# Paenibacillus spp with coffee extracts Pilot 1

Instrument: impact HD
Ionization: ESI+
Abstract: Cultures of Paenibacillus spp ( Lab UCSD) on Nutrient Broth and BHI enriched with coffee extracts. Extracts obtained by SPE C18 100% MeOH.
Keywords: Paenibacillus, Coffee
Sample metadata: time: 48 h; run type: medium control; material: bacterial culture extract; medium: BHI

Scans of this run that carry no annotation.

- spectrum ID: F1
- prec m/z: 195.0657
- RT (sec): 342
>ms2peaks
{83.0239, 54}, {98.0270, 37}, {109.0064, 45}, {110.0391, 289}, {111.0238, 32}
{123.0121, 202}, {138.0376, 999}, {139.0397, 40}, {195.0665, 214}

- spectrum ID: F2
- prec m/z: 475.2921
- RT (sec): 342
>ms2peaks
{251.0296, 999}, {252.0343, 161}, {307.0961, 869}, {308.1021, 140}, {363.1624, 482}
{364.1651, 141}

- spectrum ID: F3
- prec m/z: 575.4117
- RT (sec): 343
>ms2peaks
{70.0272, 15}, {110.0395, 151}, {116.0395, 39}, {129.0726, 11}, {138.0362, 53}
{178.1092, 81}, {179.1112, 11}, {183.1269, 231}, {184.1275, 31}, {184.8682, 13}
{206.1093, 13}, {211.1235, 230}, {212.1261, 29}, {223.1366, 328}, {224.1388, 44}
{229.1387, 45}, {251.1335, 300}, {252.1380, 30}, {314.1664, 14}, {319.2006, 11}
{326.1945, 82}, {327.1931, 15}, {330.1850, 11}, {433.2856, 11}, {439.2867, 15}
{461.2794, 30}, {519.2549, 29}, {575.4111, 999}

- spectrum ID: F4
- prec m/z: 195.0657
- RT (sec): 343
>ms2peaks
{83.0235, 88}, {109.0088, 31}, {110.0392, 245}, {123.0127, 157}, {138.0377, 999}
{139.0403, 66}, {195.0655, 207}

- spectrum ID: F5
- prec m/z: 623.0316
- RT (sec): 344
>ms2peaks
{125.9608, 32}, {269.9219, 34}, {287.9354, 36}, {289.9271, 63}, {290.9135, 41}
{291.9247, 37}, {311.9347, 41}, {329.9455, 43}, {331.9414, 119}, {333.9395, 44}
{351.9503, 81}, {353.9428, 52}, {393.9615, 213}, {395.9595, 40}, {413.9699, 164}
{415.9654, 131}, {455.9812, 190}, {457.9772, 77}, {475.9889, 235}, {477.9835, 361}
{478.9841, 44}, {540.0030, 999}, {541.0042, 83}, {558.0132, 310}, {619.4376, 119}
{620.4413, 105}, {621.4454, 33}, {623.0307, 742}

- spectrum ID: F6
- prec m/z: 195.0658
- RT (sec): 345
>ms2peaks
{83.0232, 92}, {98.0262, 32}, {110.0389, 210}, {123.0128, 153}, {138.0375, 999}
{139.0410, 44}, {154.0467, 35}, {195.0653, 165}

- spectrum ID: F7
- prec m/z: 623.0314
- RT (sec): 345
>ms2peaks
{125.9616, 46}, {269.9214, 44}, {274.9179, 39}, {287.9334, 53}, {289.9288, 94}
{290.9118, 50}, {291.9244, 44}, {329.9449, 57}, {331.9412, 146}, {333.9399, 64}
{349.9539, 37}, {351.9492, 103}, {352.9350, 42}, {353.9452, 52}, {373.9546, 49}
{391.9647, 37}, {393.9620, 255}, {395.9604, 43}, {413.9696, 152}, {415.9668, 132}
{455.9818, 217}, {457.9769, 58}, {475.9897, 218}, {477.9847, 362}, {540.0037, 999}
{541.0043, 111}, {558.0157, 355}, {623.0325, 751}

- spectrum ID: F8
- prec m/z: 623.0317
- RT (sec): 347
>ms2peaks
{125.9612, 56}, {245.9183, 39}, {269.9208, 51}, {287.9326, 45}, {289.9299, 99}
{290.9139, 57}, {291.9237, 60}, {309.9388, 46}, {311.9361, 54}, {329.9477, 49}
{331.9420, 182}, {333.9383, 44}, {349.9541, 45}, {351.9507, 116}, {353.9480, 62}
{373.9553, 51}, {393.9628, 269}, {395.9588, 48}, {413.9711, 168}, {415.9672, 155}
{455.9820, 228}, {457.9795, 67}, {475.9902, 272}, {477.9852, 389}, {540.0031, 999}
{541.0057, 106}, {558.0156, 366}, {623.0315, 821}

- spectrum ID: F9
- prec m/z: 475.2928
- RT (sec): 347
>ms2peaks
{251.0298, 999}, {252.0326, 136}, {307.0968, 714}, {308.0978, 174}, {363.1622, 602}
{364.1677, 132}

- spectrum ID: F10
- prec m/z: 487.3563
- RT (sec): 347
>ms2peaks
{104.9598, 62}, {136.0461, 55}, {172.9599, 71}, {184.8663, 37}, {186.9708, 37}
{195.0642, 43}, {229.1359, 103}, {485.1084, 93}, {487.3552, 999}

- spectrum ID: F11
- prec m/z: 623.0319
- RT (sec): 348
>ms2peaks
{125.9619, 39}, {269.9218, 50}, {287.9345, 53}, {289.9300, 97}, {290.9143, 49}
{291.9225, 49}, {309.9377, 35}, {311.9349, 48}, {329.9479, 42}, {331.9430, 154}
{333.9382, 50}, {349.9554, 40}, {351.9496, 121}, {353.9450, 46}, {373.9560, 54}
{393.9625, 234}, {395.9606, 49}, {413.9695, 166}, {415.9665, 154}, {455.9819, 208}
{457.9772, 82}, {475.9885, 255}, {477.9841, 467}, {540.0032, 999}, {541.0071, 91}
{558.0145, 380}, {559.0193, 38}, {623.0317, 830}

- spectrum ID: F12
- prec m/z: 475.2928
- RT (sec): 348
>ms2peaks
{104.9603, 55}, {174.9934, 32}, {186.9724, 35}, {251.0300, 999}, {252.0328, 126}
{307.0969, 692}, {308.0994, 173}, {363.1620, 471}, {364.1660, 152}, {419.2274, 33}

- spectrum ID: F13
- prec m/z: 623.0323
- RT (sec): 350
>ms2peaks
{125.9619, 43}, {269.9205, 65}, {274.9173, 46}, {287.9334, 51}, {289.9293, 90}
{290.9136, 69}, {291.9253, 48}, {311.9356, 40}, {329.9479, 49}, {331.9436, 139}
{333.9386, 53}, {349.9533, 39}, {351.9513, 98}, {353.9462, 52}, {373.9550, 44}
{393.9634, 301}, {395.9603, 58}, {413.9695, 189}, {415.9661, 159}, {455.9809, 251}
{457.9780, 64}, {475.9887, 254}, {477.9846, 403}, {540.0037, 999}, {541.0054, 94}
{558.0146, 390}, {559.0201, 39}, {623.0317, 751}

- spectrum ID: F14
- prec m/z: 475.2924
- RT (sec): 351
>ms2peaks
{104.9596, 102}, {172.9546, 33}, {186.9719, 88}, {229.1344, 48}, {251.0304, 999}
{252.0341, 177}, {307.0973, 693}, {308.0981, 138}, {363.1617, 427}, {364.1642, 123}

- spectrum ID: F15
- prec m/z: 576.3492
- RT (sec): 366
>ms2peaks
{70.0252, 77}, {110.0385, 521}, {116.0392, 109}, {138.0366, 93}, {178.1100, 254}
{183.1255, 485}, {184.1327, 108}, {206.1097, 106}, {211.1241, 402}, {212.1263, 55}
{223.1367, 999}, {224.1378, 142}, {228.9612, 52}, {229.1358, 181}, {251.1332, 692}
{252.1393, 92}, {253.1401, 52}, {326.1949, 294}, {461.2772, 91}, {573.3506, 57}
{573.5300, 88}

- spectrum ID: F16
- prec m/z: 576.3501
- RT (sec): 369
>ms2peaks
{70.0267, 112}, {110.0385, 411}, {111.0436, 54}, {116.0385, 189}, {138.0375, 103}
{178.1105, 154}, {183.1266, 688}, {184.1281, 93}, {184.8668, 75}, {211.1240, 481}
{212.1283, 65}, {223.1368, 999}, {224.1392, 155}, {229.1383, 176}, {251.1330, 690}
{252.1326, 103}, {301.1980, 68}, {326.2004, 316}, {439.2822, 59}, {461.2772, 81}
{573.5322, 73}, {576.3447, 84}

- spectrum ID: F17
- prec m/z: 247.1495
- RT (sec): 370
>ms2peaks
{83.0238, 96}, {98.0253, 74}, {107.0261, 122}, {120.0495, 125}, {124.0565, 999}
{148.0609, 276}, {153.0369, 53}, {165.0865, 106}

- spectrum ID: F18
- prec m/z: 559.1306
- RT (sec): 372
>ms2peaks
{104.9582, 58}, {123.0848, 106}, {172.9543, 55}, {186.9753, 42}, {223.0463, 70}
{225.0235, 37}, {225.0424, 41}, {229.1382, 83}, {252.2513, 49}, {263.1243, 120}
{286.9928, 55}, {299.0501, 46}, {301.1980, 424}, {302.1991, 125}, {357.0623, 61}
{360.1876, 75}, {559.1295, 999}

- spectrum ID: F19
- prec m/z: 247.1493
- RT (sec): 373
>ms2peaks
{70.0276, 56}, {107.0276, 47}, {120.0502, 110}, {124.0565, 999}, {125.0569, 106}
{148.0596, 182}, {149.0626, 70}, {154.0460, 69}

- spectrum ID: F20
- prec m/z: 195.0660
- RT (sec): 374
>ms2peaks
{83.0238, 67}, {98.0268, 32}, {109.0064, 70}, {110.0388, 296}, {123.0117, 177}
{138.0379, 999}, {139.0397, 67}, {154.0435, 32}, {195.0654, 218}

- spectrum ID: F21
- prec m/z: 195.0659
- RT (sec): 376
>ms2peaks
{83.0238, 76}, {109.0071, 53}, {110.0379, 275}, {123.0143, 96}, {138.0378, 999}
{139.0406, 37}, {195.0654, 259}

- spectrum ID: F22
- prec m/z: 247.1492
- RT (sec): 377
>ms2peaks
{83.0254, 50}, {107.0252, 107}, {120.0490, 52}, {124.0560, 999}, {125.0623, 59}
{148.0604, 329}, {154.0470, 65}, {157.0619, 51}, {165.0893, 84}

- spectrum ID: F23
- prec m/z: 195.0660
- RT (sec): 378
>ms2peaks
{70.0253, 36}, {83.0244, 72}, {109.0054, 61}, {110.0392, 339}, {123.0128, 172}
{138.0381, 999}, {139.0438, 40}, {195.0648, 162}

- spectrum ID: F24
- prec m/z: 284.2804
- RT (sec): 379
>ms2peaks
{88.0379, 63}, {97.0304, 43}, {110.0387, 106}, {114.0601, 55}, {284.2803, 999}

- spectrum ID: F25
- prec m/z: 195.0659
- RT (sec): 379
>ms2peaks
{69.0061, 31}, {70.0258, 36}, {83.0235, 42}, {109.0078, 37}, {110.0393, 262}
{123.0117, 168}, {138.0376, 999}, {139.0408, 56}, {195.0662, 226}

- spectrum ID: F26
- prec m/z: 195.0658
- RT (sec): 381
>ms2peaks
{83.0239, 81}, {109.0064, 33}, {110.0392, 244}, {123.0126, 204}, {124.0810, 46}
{138.0378, 999}, {139.0402, 46}, {153.0392, 36}, {195.0664, 247}

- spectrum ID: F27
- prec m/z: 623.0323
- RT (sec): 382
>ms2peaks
{125.9614, 73}, {245.9181, 49}, {269.9193, 41}, {287.9346, 55}, {289.9311, 121}
{290.9144, 62}, {291.9241, 52}, {292.9091, 41}, {311.9358, 38}, {329.9467, 40}
{331.9418, 134}, {351.9493, 114}, {353.9456, 89}, {373.9542, 54}, {391.9640, 45}
{393.9637, 267}, {395.9616, 40}, {413.9693, 220}, {415.9655, 217}, {455.9830, 237}
{457.9786, 70}, {475.9898, 248}, {477.9841, 467}, {478.9808, 52}, {540.0037, 999}
{541.0082, 111}, {558.0154, 369}, {623.0317, 949}

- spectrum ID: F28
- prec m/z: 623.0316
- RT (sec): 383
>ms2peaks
{125.9628, 53}, {204.9535, 39}, {289.9303, 94}, {290.9141, 58}, {309.9400, 41}
{311.9357, 46}, {329.9460, 61}, {331.9429, 141}, {351.9508, 115}, {353.9462, 71}
{371.9578, 35}, {373.9546, 66}, {393.9619, 265}, {395.9580, 41}, {411.9767, 38}
{413.9696, 170}, {415.9655, 151}, {455.9810, 197}, {457.9765, 75}, {475.9889, 239}
{477.9849, 413}, {478.9844, 41}, {540.0043, 999}, {541.0082, 104}, {558.0154, 317}
{559.0154, 47}, {602.0190, 39}, {623.0314, 771}

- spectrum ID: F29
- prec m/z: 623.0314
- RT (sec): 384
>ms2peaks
{125.9613, 77}, {269.9218, 49}, {287.9367, 48}, {289.9290, 95}, {290.9150, 44}
{291.9241, 45}, {309.9382, 51}, {311.9363, 43}, {331.9420, 150}, {333.9350, 45}
{351.9499, 100}, {353.9460, 46}, {373.9537, 49}, {393.9612, 248}, {395.9607, 59}
{411.9731, 40}, {413.9713, 140}, {414.9527, 38}, {415.9642, 130}, {455.9816, 177}
{457.9779, 82}, {475.9897, 280}, {477.9853, 474}, {540.0041, 999}, {541.0035, 73}
{558.0146, 353}, {559.0108, 46}, {623.0316, 803}

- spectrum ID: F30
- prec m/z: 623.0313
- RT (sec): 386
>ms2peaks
{125.9620, 60}, {269.9218, 57}, {287.9338, 70}, {289.9280, 89}, {290.9145, 58}
{291.9273, 51}, {292.9089, 44}, {309.9422, 50}, {329.9464, 60}, {331.9432, 160}
{333.9378, 43}, {351.9489, 111}, {353.9467, 55}, {373.9548, 52}, {393.9635, 292}
{411.9712, 40}, {413.9690, 183}, {415.9650, 165}, {455.9827, 251}, {457.9763, 97}
{475.9880, 297}, {477.9858, 412}, {478.9808, 43}, {540.0037, 999}, {541.0068, 93}
{558.0143, 348}, {559.0184, 38}, {623.0319, 793}
